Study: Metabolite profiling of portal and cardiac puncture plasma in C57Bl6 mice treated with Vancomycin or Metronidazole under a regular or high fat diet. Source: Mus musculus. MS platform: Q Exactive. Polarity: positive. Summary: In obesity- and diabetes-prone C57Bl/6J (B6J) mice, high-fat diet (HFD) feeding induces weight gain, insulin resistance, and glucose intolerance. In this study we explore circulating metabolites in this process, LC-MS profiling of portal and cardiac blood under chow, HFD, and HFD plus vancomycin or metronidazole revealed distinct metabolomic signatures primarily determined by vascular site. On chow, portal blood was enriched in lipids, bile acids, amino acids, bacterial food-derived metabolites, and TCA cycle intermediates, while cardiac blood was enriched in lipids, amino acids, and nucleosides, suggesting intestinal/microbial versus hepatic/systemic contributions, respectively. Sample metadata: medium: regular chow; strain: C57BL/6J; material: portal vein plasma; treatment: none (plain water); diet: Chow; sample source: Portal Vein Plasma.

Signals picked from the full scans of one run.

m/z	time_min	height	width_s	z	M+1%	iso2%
748.534	5.05	3.0e6	5	1	45	12
629.539	5.05	1.2e6	5	1	39	8
533.323	5.05	1.2e6	3	1	34	-
480.275	5.05	8.5e5	3	-	-	-
516.296	5.05	5.2e5	3	-	-	-
580.913	5.05	4.6e5	2	-	-	-
689.485	5.05	4.5e5	5	1	17	-
551.392	5.06	7.9e5	7	1	29	-
522.371	5.06	7.2e5	6	1	26	-
474.324	5.07	5.7e5	6	-	-	-
601.515	5.07	1.1e6	3	1	44	-
181.052	5.07	5.0e5	4	-	-	-
268.102	5.07	3.9e5	4	-	-	-
226.109	5.07	2.4e5	2	-	-	-
603.530	5.08	2.4e6	3	1	48	14
660.465	5.08	6.2e5	7	2	90	-
466.173	5.09	2.2e5	2	-	-	-
80.020	5.09	3.8e6	7	-	-	-
151.096	5.09	7.7e5	63	-	-	-
152.056	5.10	6.4e5	5	-	-	-
522.873	5.10	4.2e5	5	-	-	-
577.514	5.10	3.3e5	3	1	42	-
740.519	5.10	2.8e5	5	-	-	-
575.499	5.11	2.0e6	3	1	48	-
298.112	5.11	8.0e5	10	-	-	-
79.016	5.11	6.5e5	2	-	-	-
79.014	5.11	4.4e5	2	-	-	-
661.468	5.11	2.6e5	3	-	-	-
631.444	5.12	1.1e6	7	2	69	-
202.052	5.12	2.7e5	4	-	-	-
741.021	5.12	2.4e5	3	-	-	-
602.926	5.12	8.3e5	6	2	44	-
416.282	5.13	8.9e5	6	-	-	-
493.350	5.13	5.3e5	7	2	58	-
172.096	5.13	3.1e5	6	-	-	-
711.498	5.14	5.8e5	7	2	80	-
256.174	5.15	6.2e5	26	-	-	-
391.098	5.15	3.7e5	4	1	13	-
602.425	5.15	1.3e6	8	-	-	-
85.039	5.15	2.3e5	18	-	-	-
328.230	5.16	1.0e6	6	-	-	-
682.477	5.17	9.4e5	6	2	59	-
573.906	5.17	7.8e5	7	2	36	-
263.072	5.17	4.5e5	12	1	10	-
464.329	5.17	3.8e5	6	-	-	-
545.387	5.17	2.5e5	1	-	-	-
358.241	5.17	5.0e5	6	-	-	-
219.025	5.17	2.8e5	5	-	-	-
116.070	5.17	2.2e5	8	-	-	-
448.316	5.18	4.0e5	4	2	49	-
283.173	5.18	3.0e6	7	1	15	-
573.404	5.18	1.3e6	8	-	-	-
166.071	5.18	3.1e5	5	-	-	-
162.075	5.18	3.1e5	2	-	-	-
342.137	5.18	2.2e5	1	-	-	-
305.154	5.19	5.1e5	6	-	-	-
533.714	5.19	3.0e5	7	-	-	-
544.886	5.20	5.4e5	7	-	-	-
320.094	5.20	3.9e5	5	-	-	-
653.959	5.21	8.4e5	8	-	-	-
396.784	5.21	3.2e5	4	-	-	-
80.020	5.22	2.0e6	2	-	-	-
792.560	5.22	1.6e6	5	1	46	-
544.384	5.22	9.5e5	8	-	-	-
405.799	5.22	8.2e5	4	-	-	-
284.205	5.22	3.4e5	19	-	-	-
634.431	5.22	2.1e5	6	-	-	-
405.298	5.23	1.9e6	5	1	11	-
514.368	5.23	3.0e5	7	3	93	-
762.531	5.23	2.7e5	5	2	84	-
257.072	5.23	2.6e6	8	-	-	-
653.458	5.24	1.1e6	7	1	32	-
624.938	5.24	8.8e5	7	1	15	-
260.073	5.24	7.0e5	11	-	-	-
733.511	5.24	5.3e5	7	1	41	-
515.363	5.24	4.8e5	9	2	64	-
240.179	5.24	4.5e5	57	1	15	-
196.153	5.24	3.5e5	21	-	-	-
137.045	5.24	2.8e5	7	-	-	-
280.148	5.24	2.8e5	7	-	-	-
435.308	5.24	2.7e5	5	-	-	-
178.089	5.24	7.3e5	5	-	-	-
273.046	5.24	3.9e5	7	-	-	-
515.036	5.24	2.5e5	2	-	-	-
258.076	5.25	2.6e5	7	1	28	-
74.096	5.25	2.5e6	12	-	-	-
734.013	5.25	4.0e5	7	-	-	-
114.091	5.25	3.9e5	7	-	-	-
79.018	5.26	1.5e6	4	-	-	-
624.437	5.26	1.1e6	8	-	-	-
342.137	5.26	3.9e5	1	-	-	-
576.391	5.26	2.6e5	7	-	-	-
162.075	5.26	2.5e5	2	-	-	-
102.127	5.26	3.4e5	12	-	-	-
495.020	5.26	3.1e5	5	-	-	-
238.092	5.27	2.6e5	5	-	-	-
495.354	5.28	3.3e5	4	-	-	-
83.060	5.28	8.3e5	25	1	8	-
625.440	5.28	3.9e5	8	-	-	-
261.093	5.28	2.2e5	7	-	-	-
80.020	5.28	1.7e6	1	-	-	-
81.025	5.29	4.4e5	1	-	-	-
159.030	5.29	2.6e5	6	-	-	-
548.725	5.29	2.5e5	5	-	-	-
704.490	5.30	7.9e5	7	2	71	-
80.020	5.30	1.6e6	3	-	-	-
595.417	5.30	1.1e6	9	2	66	-
140.999	5.31	4.0e5	24	-	-	-
551.629	5.32	3.0e5	4	1	25	-
277.087	5.33	4.2e5	8	-	-	-
486.342	5.33	3.8e5	5	2	58	-
548.390	5.33	2.4e5	6	1	14	-
550.625	5.34	7.5e5	4	-	-	-
233.062	5.34	3.3e5	8	-	-	-
675.470	5.34	8.8e5	9	2	80	-
518.350	5.34	4.8e5	6	1	25	-
529.043	5.34	3.7e5	7	3	109	-
470.329	5.34	3.5e5	3	2	46	-
223.987	5.34	2.5e5	27	-	-	-
80.020	5.36	1.3e6	12	-	-	-
566.396	5.36	7.3e5	8	2	70	-
211.043	5.36	2.6e5	14	-	-	-
509.696	5.36	4.8e5	8	-	-	-
434.319	5.36	3.6e5	5	-	-	-
214.084	5.37	2.9e5	3	-	-	-
646.450	5.37	9.1e5	9	1	31	-
81.025	5.37	3.7e5	1	-	-	-
756.025	5.37	2.7e5	7	-	-	-
173.077	5.37	2.6e5	19	-	-	-
510.030	5.38	4.3e5	7	3	55	-
296.043	5.38	2.7e5	19	-	-	-
216.084	5.39	7.5e5	68	-	-	-
646.952	5.39	7.0e5	8	2	40	-
190.049	5.39	3.9e5	4	-	-	-
755.524	5.39	3.6e5	6	-	-	-
81.025	5.39	3.1e5	3	-	-	-
563.065	5.39	2.5e5	6	-	-	-
427.813	5.39	1.8e6	4	2	29	-
182.128	5.40	3.5e5	3	1	6	-
457.321	5.40	3.2e5	6	2	50	-
74.096	5.40	2.8e6	1	-	-	-
158.026	5.40	1.2e6	53	-	-	-
427.311	5.41	3.7e6	5	-	-	-
220.062	5.41	4.3e5	7	1	12	-
244.060	5.41	2.4e5	6	-	-	-
537.376	5.41	5.2e5	8	2	58	-
460.309	5.41	4.7e5	6	-	-	-
418.797	5.41	3.6e5	4	-	-	-
726.504	5.42	5.6e5	7	2	87	-
340.100	5.42	2.5e5	6	-	-	-
81.025	5.43	2.8e5	1	-	-	-
490.683	5.43	3.4e5	6	-	-	-
120.011	5.43	3.3e5	5	-	-	-
544.053	5.43	3.2e5	6	-	-	-
183.112	5.44	5.4e5	5	1	14	-
74.096	5.44	2.9e6	7	-	-	-
219.009	5.44	3.9e5	5	-	-	-
81.025	5.44	3.1e5	1	-	-	-
223.964	5.44	2.7e5	5	-	-	-
144.008	5.44	2.3e5	5	-	-	-
214.084	5.45	2.5e5	4	-	-	-
181.052	5.45	5.8e5	5	-	-	-
203.978	5.45	4.1e5	5	-	-	-
226.109	5.45	2.3e5	5	1	8	-
544.387	5.45	2.3e5	5	-	-	-
244.077	5.45	1.9e6	11	1	9	-
617.429	5.45	8.4e5	8	2	71	-
155.053	5.45	5.8e5	3	-	-	-
490.348	5.45	4.8e5	6	-	-	-
81.025	5.46	2.9e5	3	-	-	-
135.101	5.46	2.1e5	58	-	-	-
428.300	5.46	2.7e5	6	2	48	-
205.067	5.47	2.6e6	9	1	9	-
708.141	5.47	1.6e6	4	1	39	17
248.062	5.47	3.7e5	3	1	7	-
312.128	5.47	2.6e5	4	1	21	-
215.092	5.47	1.7e6	74	-	-	-
543.718	5.47	4.2e5	8	-	-	-
697.483	5.48	6.6e5	8	2	91	-
402.267	5.48	3.5e5	6	-	-	-
588.911	5.49	3.9e5	7	-	-	-
774.536	5.49	1.5e6	3	1	48	-
226.081	5.49	1.1e6	5	1	10	-
222.096	5.49	6.6e5	14	-	-	-
620.416	5.49	2.5e5	5	-	-	-
524.371	5.49	4.3e5	9	1	26	-
525.040	5.49	2.2e5	5	3	52	-
456.332	5.50	2.3e5	3	-	-	-
508.356	5.50	3.0e5	8	-	-	-
772.520	5.50	2.5e5	3	1	47	-
125.070	5.51	2.3e6	4	1	6	-
752.551	5.51	1.9e6	3	1	53	-
762.536	5.51	2.9e5	3	1	39	-
346.230	5.51	2.7e5	6	-	-	-
668.965	5.52	5.4e5	8	-	-	-
140.106	5.52	2.4e5	12	-	-	-
328.202	5.53	2.7e5	5	-	-	-
668.463	5.53	7.0e5	8	-	-	-
588.409	5.53	5.6e5	9	-	-	-
524.706	5.53	4.4e5	7	-	-	-
790.531	5.53	1.9e6	3	1	43	-
349.180	5.53	4.2e5	6	-	-	-
792.546	5.54	2.1e6	3	1	49	-
724.521	5.54	2.0e6	3	1	47	-
327.199	5.54	1.4e6	5	-	-	-
372.256	5.54	7.9e5	6	-	-	-
505.024	5.55	5.0e5	8	3	73	-
136.061	5.55	6.4e5	5	-	-	-
794.558	5.55	3.7e5	4	1	42	-
788.515	5.55	2.4e5	4	-	-	-
778.567	5.56	2.9e6	3	1	48	-
360.336	5.56	1.1e6	4	1	23	33
782.598	5.56	6.0e5	4	1	44	-
722.506	5.56	3.6e5	3	1	51	-
446.293	5.56	3.0e5	5	1	27	-
766.529	5.56	2.7e6	4	1	46	-
388.391	5.56	4.6e5	3	1	33	-
749.018	5.56	3.3e5	7	-	-	-
577.740	5.56	2.5e5	5	-	-	-
449.324	5.57	2.6e6	5	2	50	-
74.096	5.57	1.8e6	1	-	-	-
559.388	5.57	4.0e5	7	1	26	-
204.085	5.57	9.1e5	14	1	10	-
780.580	5.57	6.2e5	6	-	-	-
267.153	5.57	4.9e5	7	-	-	-
186.075	5.57	3.6e5	12	-	-	-
428.246	5.57	3.4e5	10	1	22	-
562.376	5.58	3.4e5	6	-	-	-
558.393	5.58	2.9e5	7	3	116	-
762.499	5.58	2.7e5	4	1	50	-
440.811	5.58	2.5e5	2	-	-	-
84.945	5.58	2.3e5	3	-	-	-
750.535	5.58	2.4e6	7	1	52	-
754.567	5.58	1.2e6	3	1	47	18
639.442	5.59	6.0e5	8	2	77	-
781.585	5.59	2.6e5	6	-	-	-
728.552	5.59	6.2e5	5	1	51	-
79.018	5.59	5.6e5	4	-	-	-
79.018	5.59	5.4e5	4	-	-	-
474.203	5.59	4.4e5	4	1	26	-
740.516	5.60	3.0e6	3	1	50	-
726.537	5.60	6.6e5	3	1	41	-
479.335	5.60	2.3e5	6	1	48	-
640.445	5.60	2.1e5	8	-	-	-
738.500	5.60	7.3e5	3	1	52	-
719.496	5.60	5.7e5	7	-	-	-
332.307	5.61	2.9e5	6	-	-	-
485.677	5.61	2.8e5	6	3	85	-
771.564	5.61	2.6e5	4	-	-	-
391.281	5.62	2.3e5	61	-	-	-
539.047	5.62	5.2e5	7	1	22	-
719.998	5.62	4.2e5	8	1	19	-
307.163	5.62	3.1e5	3	-	-	-
700.521	5.62	6.4e5	3	1	43	-
745.493	5.62	5.8e5	3	1	44	10
742.532	5.63	2.6e6	3	1	47	-
276.068	5.63	6.8e5	4	1	13	-
758.597	5.63	5.1e5	3	1	47	-
610.421	5.63	4.6e5	9	2	71	-
539.381	5.63	4.2e5	7	3	58	-
164.073	5.63	2.2e5	4	-	-	-
366.289	5.64	5.4e5	4	1	25	32
185.127	5.65	5.4e5	4	1	9	-
173.091	5.65	3.3e5	5	-	-	-
690.977	5.65	4.6e5	8	1	15	-
450.314	5.65	3.1e5	4	2	34	-
581.329	5.65	3.0e5	4	1	36	-
770.528	5.66	3.0e5	7	2	74	-
730.568	5.66	1.2e6	4	1	47	-
530.369	5.66	2.6e5	6	-	-	-
520.034	5.66	4.4e5	7	3	53	-
504.335	5.67	3.1e5	6	-	-	-
176.073	5.67	2.5e5	7	-	-	-
716.516	5.67	3.8e6	3	1	42	23
732.582	5.67	3.8e5	4	1	41	14
519.699	5.68	7.2e5	6	1	18	-
79.018	5.68	5.9e5	3	-	-	-
690.475	5.68	5.5e5	8	1	37	-
270.313	5.68	5.2e5	3	1	24	-
677.241	5.68	4.3e5	6	1	47	-
702.537	5.68	3.5e5	3	1	47	-
573.068	5.68	2.8e5	8	3	98	-
130.158	5.70	1.1e6	38	-	-	-
74.096	5.71	3.1e6	9	-	-	-
340.355	5.71	1.5e6	5	1	27	2
661.455	5.71	5.2e5	8	1	32	-
742.011	5.71	3.1e5	7	-	-	-
501.021	5.71	2.5e5	8	-	-	-
553.722	5.72	3.9e5	8	-	-	-
554.390	5.72	2.4e5	7	-	-	-
471.337	5.73	2.1e6	4	2	47	-
163.132	5.73	6.2e5	72	-	-	-
374.339	5.73	4.4e5	4	1	22	-
661.957	5.73	4.1e5	8	-	-	-
262.178	5.73	3.2e5	7	1	18	-
130.158	5.73	1.3e6	2	-	-	-
468.438	5.73	5.0e5	3	1	29	-
500.352	5.73	4.7e5	7	-	-	-
421.293	5.73	2.6e5	6	-	-	-
554.055	5.74	3.6e5	9	-	-	-
500.686	5.75	4.5e5	8	-	-	-
130.158	5.76	1.7e6	2	-	-	-
157.060	5.76	3.4e5	4	-	-	-
501.347	5.76	2.8e5	6	2	48	-
581.401	5.76	2.6e5	9	2	75	-
74.096	5.76	3.3e6	3	-	-	-
299.159	5.76	3.6e5	3	1	16	-
254.158	5.76	3.2e5	15	1	10	-
417.072	5.76	2.6e5	3	1	19	-
365.241	5.76	2.2e5	3	-	-	-
368.422	5.78	2.4e6	3	1	27	4
481.005	5.78	2.7e5	7	3	83	-
534.375	5.78	4.8e5	8	3	89	-
632.434	5.78	3.7e5	9	-	-	-
440.407	5.79	8.6e5	3	1	28	7
712.488	5.79	4.4e5	8	2	73	-
130.158	5.79	2.3e6	2	-	-	-
112.050	5.79	5.7e5	5	-	-	-
587.744	5.79	2.5e5	7	-	-	-
347.311	5.79	3.9e5	4	1	11	-
535.043	5.80	2.3e5	7	-	-	-
346.308	5.81	1.5e6	4	-	-	-
173.091	5.81	7.3e5	5	1	10	-
312.324	5.81	3.7e5	7	-	-	-
588.078	5.81	3.3e5	5	-	-	-
632.936	5.81	2.2e5	9	-	-	-
74.096	5.81	3.6e6	3	-	-	-
228.267	5.81	1.1e6	5	1	18	-
516.191	5.81	1.1e6	5	1	28	-
342.370	5.81	9.3e5	4	-	-	-
593.438	5.82	2.2e5	4	2	79	-
132.076	5.82	8.7e5	2	-	-	-
258.107	5.82	5.0e5	5	-	-	-
203.051	5.82	5.0e5	5	-	-	-
162.075	5.82	5.0e5	2	-	-	-
202.052	5.82	3.8e5	2	-	-	-
116.070	5.82	3.2e5	2	-	-	-
195.031	5.82	3.1e5	15	-	-	-
114.066	5.82	2.6e5	6	-	-	-
80.024	5.83	1.4e6	2	-	-	-
340.391	5.83	4.9e5	3	1	25	-
118.086	5.83	3.2e5	2	-	-	-
371.225	5.83	6.1e5	5	1	17	-
490.319	5.83	3.5e5	4	-	-	-
472.327	5.83	2.6e5	5	-	-	-
130.158	5.83	2.9e6	2	-	-	-
136.042	5.83	4.6e5	4	-	-	-
683.467	5.83	4.1e5	8	-	-	-
372.240	5.83	2.2e5	3	1	27	-
763.521	5.84	2.4e5	8	1	62	-
81.017	5.84	3.2e6	7	-	-	-
416.282	5.84	9.8e5	5	1	21	4
568.731	5.84	3.6e5	5	-	-	-
552.382	5.84	2.3e5	8	-	-	-
393.206	5.85	8.5e5	5	-	-	-
764.023	5.85	2.4e5	6	2	61	-
166.071	5.86	2.0e6	3	1	7	-
515.027	5.86	5.1e5	8	3	76	-
188.053	5.86	2.5e5	3	-	-	-
139.049	5.86	2.4e6	4	1	7	-
173.077	5.86	2.3e5	21	-	-	-
244.077	5.87	5.6e5	5	-	-	-
683.969	5.87	3.2e5	7	2	44	-
568.396	5.87	3.1e5	9	-	-	-
472.272	5.87	7.9e5	8	1	25	-
258.277	5.87	6.0e5	3	1	16	-
87.055	5.87	2.4e5	20	-	-	-
242.283	5.88	3.5e5	3	-	-	-
337.209	5.88	3.0e5	4	-	-	-
214.084	5.88	2.5e5	5	-	-	-
300.287	5.88	6.9e5	3	1	21	-
312.360	5.88	5.3e5	3	1	23	-
318.277	5.88	2.6e5	5	1	22	-
603.415	5.88	2.3e5	9	-	-	-
130.158	5.89	3.5e6	4	-	-	-
493.350	5.89	1.2e6	4	2	53	-
169.075	5.89	5.1e5	3	1	14	-
186.221	5.89	2.6e5	16	-	-	-
200.236	5.89	1.4e6	3	1	11	-
549.050	5.91	4.0e5	8	3	92	-
494.354	5.91	2.2e5	4	-	-	-
495.680	5.91	3.3e5	8	-	-	-
302.303	5.91	3.2e5	3	1	26	-
430.386	5.91	2.2e5	3	1	24	-
245.184	5.92	1.1e6	6	1	13	-
348.323	5.92	5.9e5	5	1	26	-
443.306	5.92	2.6e5	5	2	46	-
734.501	5.92	2.5e5	8	2	87	-
496.014	5.92	3.0e5	7	-	-	-
570.116	5.93	3.3e6	3	1	28	14
323.194	5.93	4.9e5	3	1	20	-
602.419	5.93	2.3e5	8	-	-	-
284.329	5.94	5.9e5	3	1	22	-
583.072	5.94	3.2e5	6	-	-	-
226.142	5.94	2.8e5	6	-	-	-
216.031	5.95	1.7e6	5	1	8	4
230.246	5.95	1.0e6	3	1	15	-
331.037	5.96	1.0e6	4	1	12	8
332.130	5.96	4.3e5	3	1	16	-
617.100	5.96	2.6e5	3	1	30	30
